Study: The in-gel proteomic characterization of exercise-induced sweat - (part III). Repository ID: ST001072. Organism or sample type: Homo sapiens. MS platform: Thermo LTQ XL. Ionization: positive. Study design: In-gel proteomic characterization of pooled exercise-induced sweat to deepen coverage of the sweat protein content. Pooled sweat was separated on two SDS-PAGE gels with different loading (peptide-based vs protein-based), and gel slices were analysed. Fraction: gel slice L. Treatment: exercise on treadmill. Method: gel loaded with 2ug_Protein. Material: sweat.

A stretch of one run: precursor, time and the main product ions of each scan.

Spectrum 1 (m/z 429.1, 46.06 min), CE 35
318.9 (6), 341.0 (100), 357.9 (5), 358.8 (9), 411.0 (7)

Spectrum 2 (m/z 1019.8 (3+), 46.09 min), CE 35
461.4 (38), 807.4 (40), 815.6 (45), 908.3 (56), 987.3 (40), 996.2 (35), 1001.8 (71), 1003.2 (63), 1057.0 (44), 1066.6 (41), 1079.6 (44), 1080.8 (39), 1090.8 (44), 1101.8 (53), 1116.8 (53), 1125.7 (41), 1210.0 (35), 1298.8 (100)

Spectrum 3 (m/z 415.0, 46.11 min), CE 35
327.0 (100), 344.7 (13), 396.2 (8), 397.1 (10)

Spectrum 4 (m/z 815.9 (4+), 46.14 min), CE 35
700.6 (84), 701.6 (31), 737.7 (32), 768.9 (70), 780.2 (45), 785.7 (37), 791.8 (52), 794.0 (44), 797.2 (100), 798.1 (93), 800.3 (36), 805.3 (34), 869.2 (46), 875.8 (44), 877.1 (77), 898.1 (37), 913.4 (41), 1009.0 (39)

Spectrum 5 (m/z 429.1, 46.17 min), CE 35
319.1 (5), 341.1 (100), 358.5 (14), 410.4 (5), 411.2 (7)

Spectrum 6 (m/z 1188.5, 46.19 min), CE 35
441.3 (12), 455.2 (18), 473.2 (14), 474.4 (16), 551.5 (7), 569.4 (14), 573.7 (9), 602.2 (58), 603.6 (10), 620.2 (15), 716.5 (8), 748.5 (12), 895.4 (100), 914.6 (18), 1110.7 (7), 1144.4 (8), 1170.6 (17), 1171.6 (7)

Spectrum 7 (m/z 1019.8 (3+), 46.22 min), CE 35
461.5 (48), 621.3 (65), 807.6 (58), 979.6 (75), 989.3 (52), 1001.7 (53), 1066.6 (73), 1091.1 (62), 1093.7 (60), 1116.8 (50), 1125.7 (73), 1209.6 (62), 1210.3 (46), 1289.9 (60), 1299.0 (99), 1299.7 (49), 1327.4 (100), 1456.2 (52)

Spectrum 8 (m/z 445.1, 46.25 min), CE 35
331.1 (6), 341.1 (25), 351.0 (9), 358.7 (6), 385.2 (5), 386.0 (10), 387.1 (4), 399.1 (11), 401.0 (8), 404.1 (7), 426.3 (20), 427.1 (52), 428.3 (17), 429.3 (100), 444.7 (7)

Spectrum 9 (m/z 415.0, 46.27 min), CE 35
327.0 (100), 344.9 (12), 396.2 (7), 397.1 (12), 399.1 (6)

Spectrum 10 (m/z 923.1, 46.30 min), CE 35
894.1 (5), 894.9 (4), 896.8 (7), 897.5 (7), 898.2 (100), 899.4 (10), 901.0 (6), 901.7 (5), 902.7 (5), 906.4 (9), 907.3 (58), 908.5 (9), 909.2 (6)

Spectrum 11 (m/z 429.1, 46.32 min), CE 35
319.1 (6), 341.1 (100), 358.4 (12), 411.0 (9)

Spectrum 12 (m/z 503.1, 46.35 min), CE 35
221.1 (8), 281.0 (100), 298.6 (13), 341.1 (14), 389.0 (7), 415.2 (35), 444.0 (6), 484.4 (15), 485.2 (21)

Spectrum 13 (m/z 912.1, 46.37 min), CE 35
799.0 (14), 810.2 (15), 844.9 (14), 853.6 (14), 861.8 (17), 866.1 (21), 868.3 (22), 878.9 (18), 880.8 (21), 883.0 (45), 884.5 (19), 891.4 (18), 894.2 (100), 895.0 (19), 895.8 (23), 897.9 (22), 900.3 (28), 901.5 (15)

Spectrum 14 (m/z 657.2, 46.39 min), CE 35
204.1 (41), 274.0 (16), 292.1 (18), 366.3 (100), 510.5 (5), 542.9 (15), 563.0 (14), 585.0 (5), 595.4 (6), 597.9 (11), 611.0 (6), 613.0 (8), 621.2 (8), 628.6 (5), 637.0 (7), 638.3 (14), 639.2 (55), 643.3 (8)

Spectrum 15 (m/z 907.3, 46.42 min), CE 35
810.7 (22), 837.1 (31), 848.6 (21), 850.3 (23), 860.2 (19), 861.6 (100), 865.3 (52), 868.3 (18), 871.4 (24), 873.1 (89), 881.5 (18), 882.8 (72), 883.9 (21), 884.5 (82), 886.2 (47), 890.2 (19), 893.4 (23), 894.4 (60)

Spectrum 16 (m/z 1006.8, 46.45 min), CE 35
875.7 (4), 881.1 (7), 941.8 (5), 969.6 (5), 979.1 (47), 979.8 (100), 980.4 (38), 981.3 (7), 982.1 (5), 982.8 (8), 988.3 (11), 989.7 (52), 990.5 (26)

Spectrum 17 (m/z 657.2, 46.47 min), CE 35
204.1 (49), 274.1 (18), 292.1 (11), 366.2 (100), 542.4 (5), 543.2 (9), 598.1 (8), 611.0 (8), 612.6 (4), 616.4 (4), 620.7 (12), 637.0 (14), 638.4 (9), 639.0 (23), 639.7 (4), 648.1 (4)

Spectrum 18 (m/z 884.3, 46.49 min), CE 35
769.9 (27), 793.2 (26), 824.9 (35), 826.6 (29), 837.5 (28), 841.0 (62), 851.0 (28), 861.1 (50), 864.4 (60), 865.5 (100), 866.4 (34), 869.6 (92), 871.7 (90), 872.8 (66), 873.4 (33)

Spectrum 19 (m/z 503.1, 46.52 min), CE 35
221.0 (11), 281.1 (100), 298.5 (9), 341.0 (14), 409.0 (5), 415.1 (26), 443.1 (5), 457.0 (5), 467.0 (4), 482.9 (5), 484.1 (6), 485.0 (24), 486.3 (4)

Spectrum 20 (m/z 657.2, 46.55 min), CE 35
204.1 (33), 274.1 (13), 292.2 (9), 366.1 (100), 639.2 (5)

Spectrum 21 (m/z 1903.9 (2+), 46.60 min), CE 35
856.6 (6), 1158.2 (13), 1421.7 (10), 1494.9 (12), 1502.9 (16), 1575.8 (35), 1604.3 (9), 1677.4 (14), 1685.3 (39), 1758.3 (100), 1759.1 (5)

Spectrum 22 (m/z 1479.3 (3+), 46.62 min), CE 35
562.4 (56), 760.7 (41), 917.4 (49), 968.6 (52), 1287.0 (20), 1334.0 (15), 1348.0 (36), 1407.5 (20), 1423.5 (53), 1458.2 (100), 1459.6 (69), 1461.8 (79), 1670.4 (73), 1893.9 (27), 1904.8 (27)

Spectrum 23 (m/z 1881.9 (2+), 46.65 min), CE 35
657.3 (11), 856.8 (46), 970.1 (10), 1140.5 (11), 1209.3 (23), 1238.1 (18), 1399.8 (15), 1472.9 (40), 1480.8 (80), 1553.9 (53), 1582.2 (17), 1616.8 (18), 1655.7 (10), 1663.4 (72), 1736.3 (100), 1736.9 (15), 1808.9 (21), 1847.5 (11)

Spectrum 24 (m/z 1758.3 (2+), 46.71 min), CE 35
856.4 (38), 857.1 (28), 1158.2 (80), 1231.2 (28), 1257.0 (19), 1259.6 (28), 1260.4 (27), 1320.1 (19), 1340.8 (48), 1421.6 (72), 1459.8 (36), 1495.0 (75), 1502.7 (88), 1523.4 (21), 1575.7 (45), 1596.3 (25), 1604.3 (26), 1685.3 (100)

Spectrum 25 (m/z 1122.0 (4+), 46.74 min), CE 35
1049.2 (58), 1054.6 (41), 1058.4 (41), 1085.4 (81), 1091.6 (53), 1097.4 (61), 1103.3 (94), 1127.5 (69), 1180.0 (63), 1201.7 (64), 1203.3 (41), 1208.8 (49), 1210.8 (78), 1212.5 (62), 1213.4 (100), 1272.7 (56), 1395.1 (49), 1457.7 (81)

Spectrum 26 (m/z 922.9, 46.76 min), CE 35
788.3 (6), 883.1 (7), 898.1 (100), 899.0 (13), 899.9 (6), 904.4 (10), 905.5 (4), 907.2 (26), 908.0 (13), 908.8 (8)

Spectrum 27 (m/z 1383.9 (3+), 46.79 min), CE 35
1262.2 (84), 1289.1 (49), 1302.5 (46), 1328.6 (54), 1342.9 (63), 1344.2 (60), 1346.0 (65), 1350.6 (46), 1356.8 (100), 1360.4 (71), 1361.3 (67), 1365.6 (66), 1429.7 (84), 1433.0 (46), 1500.7 (48), 1502.1 (50), 1538.4 (78), 1623.5 (49)

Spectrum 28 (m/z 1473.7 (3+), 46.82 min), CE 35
450.4 (40), 856.5 (56), 1012.4 (54), 1080.1 (59), 1101.2 (47), 1124.7 (56), 1136.6 (98), 1137.2 (46), 1149.4 (100), 1229.5 (51), 1318.8 (43), 1320.0 (98), 1361.9 (41), 1400.6 (95), 1447.2 (50), 1455.8 (71), 1697.1 (46), 1832.3 (47)

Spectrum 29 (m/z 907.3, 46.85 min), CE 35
847.2 (19), 848.4 (36), 860.0 (51), 861.3 (27), 862.0 (61), 864.8 (35), 865.6 (30), 871.4 (23), 873.0 (100), 878.5 (28), 881.4 (28), 882.7 (31), 884.5 (79), 885.5 (21), 886.4 (21), 889.8 (33), 894.0 (66), 894.8 (46)

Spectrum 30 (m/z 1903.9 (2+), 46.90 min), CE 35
856.7 (11), 1422.0 (8), 1459.9 (4), 1502.7 (29), 1575.7 (21), 1584.3 (5), 1604.3 (10), 1677.4 (12), 1685.3 (10), 1758.3 (100), 1887.5 (5)

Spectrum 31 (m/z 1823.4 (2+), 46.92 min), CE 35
1593.1 (94), 1713.9 (33), 1805.3 (99), 1806.1 (100)

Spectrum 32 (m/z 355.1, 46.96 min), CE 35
267.0 (100), 284.9 (17), 337.1 (4)

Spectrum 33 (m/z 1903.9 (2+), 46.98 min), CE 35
990.0 (5), 994.1 (5), 1158.4 (8), 1270.9 (5), 1341.0 (11), 1413.8 (6), 1421.7 (13), 1470.0 (7), 1494.6 (22), 1568.3 (5), 1575.8 (21), 1604.8 (11), 1662.8 (10), 1664.6 (6), 1676.3 (9), 1677.3 (6), 1685.3 (30), 1758.4 (100)

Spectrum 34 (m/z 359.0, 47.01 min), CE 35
268.1 (9), 269.1 (16), 270.0 (21), 271.0 (8), 300.0 (5), 317.9 (6), 323.3 (4), 327.1 (8), 339.0 (5), 340.5 (17), 341.2 (100), 342.1 (5), 359.0 (6)

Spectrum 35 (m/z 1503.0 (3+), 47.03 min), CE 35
1131.5 (12), 1158.9 (8), 1187.5 (6), 1239.9 (6), 1260.6 (13), 1295.2 (6), 1309.3 (100), 1357.6 (6), 1405.8 (50), 1406.7 (42), 1422.3 (19), 1424.6 (5), 1436.9 (5), 1834.1 (5), 1845.7 (4)

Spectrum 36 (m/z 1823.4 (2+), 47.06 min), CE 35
1581.6 (39), 1623.3 (100), 1799.7 (66)

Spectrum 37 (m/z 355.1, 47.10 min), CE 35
267.0 (100), 284.9 (17), 339.2 (4)

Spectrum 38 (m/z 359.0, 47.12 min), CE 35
268.0 (6), 269.0 (12), 270.0 (14), 271.0 (4), 318.1 (5), 327.1 (6), 341.0 (100), 342.1 (6), 359.0 (7)

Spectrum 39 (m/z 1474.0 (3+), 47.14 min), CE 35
498.4 (16), 856.7 (57), 946.7 (24), 1035.3 (16), 1109.6 (23), 1136.2 (39), 1137.0 (22), 1210.3 (30), 1212.2 (17), 1215.3 (19), 1279.4 (21), 1328.0 (18), 1376.3 (45), 1397.7 (24), 1413.8 (18), 1419.8 (100), 1433.2 (20), 1455.8 (14)

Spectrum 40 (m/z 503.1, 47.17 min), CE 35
221.0 (8), 281.1 (100), 298.4 (10), 341.1 (14), 408.9 (4), 415.1 (29), 443.8 (6), 457.1 (4), 484.3 (7), 485.0 (26), 502.8 (4)

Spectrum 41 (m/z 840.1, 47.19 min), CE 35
779.1 (34), 783.8 (36), 784.9 (72), 789.3 (33), 793.7 (74), 795.3 (73), 796.8 (89), 803.9 (31), 804.6 (33), 805.9 (100), 806.8 (32), 811.9 (32), 816.9 (36), 819.5 (31), 821.6 (55), 822.3 (82), 824.8 (47), 825.7 (63)

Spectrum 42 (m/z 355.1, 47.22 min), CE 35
267.0 (100), 284.9 (19), 337.1 (4), 339.1 (5)

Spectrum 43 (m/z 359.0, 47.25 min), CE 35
265.0 (5), 268.0 (5), 269.0 (13), 270.0 (20), 287.8 (5), 326.9 (7), 340.3 (12), 341.0 (100), 342.0 (8), 359.0 (5)

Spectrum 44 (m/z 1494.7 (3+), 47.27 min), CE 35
624.3 (6), 807.0 (8), 847.4 (21), 944.3 (9), 1042.7 (16), 1058.9 (15), 1118.7 (12), 1268.2 (12), 1299.8 (20), 1397.0 (56), 1407.9 (6), 1433.6 (14), 1475.5 (35), 1476.8 (40), 1835.2 (100), 1836.5 (8), 1867.3 (18), 1912.8 (18)

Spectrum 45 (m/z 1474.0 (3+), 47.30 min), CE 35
591.3 (17), 926.4 (21), 1037.7 (16), 1182.5 (16), 1246.7 (18), 1371.6 (17), 1374.5 (41), 1389.4 (22), 1400.5 (100), 1416.7 (46), 1419.8 (34), 1428.8 (49), 1573.5 (40), 1574.7 (18), 1578.5 (15), 1608.5 (38), 1641.9 (26), 1869.7 (16)

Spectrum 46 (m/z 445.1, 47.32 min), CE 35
331.2 (5), 341.1 (19), 351.2 (10), 358.6 (6), 385.7 (8), 398.9 (5), 400.7 (5), 403.8 (7), 414.7 (4), 417.2 (7), 425.0 (4), 426.9 (54), 428.3 (29), 429.2 (100)

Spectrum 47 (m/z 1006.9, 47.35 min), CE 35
907.9 (4), 943.7 (7), 956.0 (4), 967.7 (6), 975.1 (6), 979.3 (38), 980.0 (100), 980.8 (43), 981.7 (9), 986.8 (5), 988.7 (5), 989.7 (46), 991.1 (15)

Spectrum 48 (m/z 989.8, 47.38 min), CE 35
909.0 (70), 930.0 (44), 933.3 (90), 937.5 (43), 939.8 (76), 944.3 (57), 944.9 (52), 957.4 (69), 959.5 (54), 966.5 (71), 967.8 (78), 968.8 (46), 969.7 (100), 970.8 (96), 972.0 (65), 972.8 (73), 975.4 (64), 977.9 (80)

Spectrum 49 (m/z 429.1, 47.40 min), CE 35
319.0 (5), 341.1 (100), 358.7 (13), 410.4 (5), 411.1 (8)

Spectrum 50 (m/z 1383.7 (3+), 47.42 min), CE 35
1235.9 (32), 1243.9 (31), 1296.3 (39), 1305.7 (32), 1329.4 (39), 1340.2 (34), 1344.0 (65), 1344.7 (29), 1346.2 (27), 1348.6 (59), 1356.6 (100), 1360.6 (46), 1418.5 (31), 1446.7 (38), 1491.2 (29), 1500.5 (43), 1533.1 (33), 1936.3 (28)

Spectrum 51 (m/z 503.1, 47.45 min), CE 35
221.1 (7), 265.1 (4), 281.0 (100), 298.4 (11), 341.0 (15), 388.9 (4), 415.2 (26), 443.0 (4), 457.1 (5), 483.2 (4), 484.4 (12), 485.2 (19)

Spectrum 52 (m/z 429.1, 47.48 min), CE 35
318.9 (6), 341.1 (100), 358.8 (9), 410.3 (5), 411.1 (9)

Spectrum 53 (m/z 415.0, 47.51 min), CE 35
327.0 (100), 344.8 (13), 396.4 (8), 397.1 (12), 399.2 (4)

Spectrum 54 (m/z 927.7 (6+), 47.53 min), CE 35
899.3 (45), 904.0 (65), 909.1 (44), 970.9 (46), 979.4 (81), 982.0 (75), 983.7 (100), 984.4 (47), 985.9 (60), 991.2 (34), 994.5 (99), 1008.3 (31), 1034.1 (35), 1045.3 (33), 1130.0 (30), 1138.4 (50), 1179.7 (51), 1201.5 (56)

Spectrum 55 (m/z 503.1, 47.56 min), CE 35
221.0 (8), 265.1 (5), 281.1 (100), 298.7 (8), 341.1 (11), 415.0 (29), 484.1 (7), 485.1 (21)

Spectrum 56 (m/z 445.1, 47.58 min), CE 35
341.0 (30), 351.0 (7), 357.2 (5), 385.9 (8), 399.1 (5), 401.0 (5), 403.8 (7), 407.1 (5), 409.1 (5), 424.9 (8), 426.4 (11), 427.1 (51), 428.6 (53), 429.3 (100), 445.0 (5)

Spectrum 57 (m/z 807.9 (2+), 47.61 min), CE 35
395.3 (44), 565.5 (39), 609.4 (99), 708.4 (80), 735.9 (28), 790.1 (47), 889.5 (44), 907.4 (35), 922.6 (70), 988.6 (49), 1006.5 (59), 1032.7 (32), 1033.9 (30), 1050.8 (100), 1163.8 (57), 1202.7 (37), 1220.5 (86), 1367.8 (35)

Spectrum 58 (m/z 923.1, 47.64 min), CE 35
395.3 (6), 825.5 (5), 882.7 (8), 883.4 (6), 889.8 (7), 892.1 (6), 895.1 (7), 896.8 (19), 897.9 (100), 898.6 (93), 899.7 (6), 900.7 (13), 902.2 (7), 904.2 (37), 905.1 (23), 905.9 (16), 907.3 (69), 908.4 (10)

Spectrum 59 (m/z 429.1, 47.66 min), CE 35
319.0 (6), 341.0 (100), 358.7 (12), 411.1 (9)

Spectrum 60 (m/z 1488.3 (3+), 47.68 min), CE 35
732.6 (24), 991.1 (15), 1197.8 (26), 1258.0 (14), 1271.1 (57), 1294.7 (43), 1342.9 (21), 1399.5 (42), 1400.9 (8), 1444.5 (13), 1453.6 (21), 1470.9 (8), 1472.0 (45), 1861.6 (100), 1862.3 (36), 1903.8 (43)
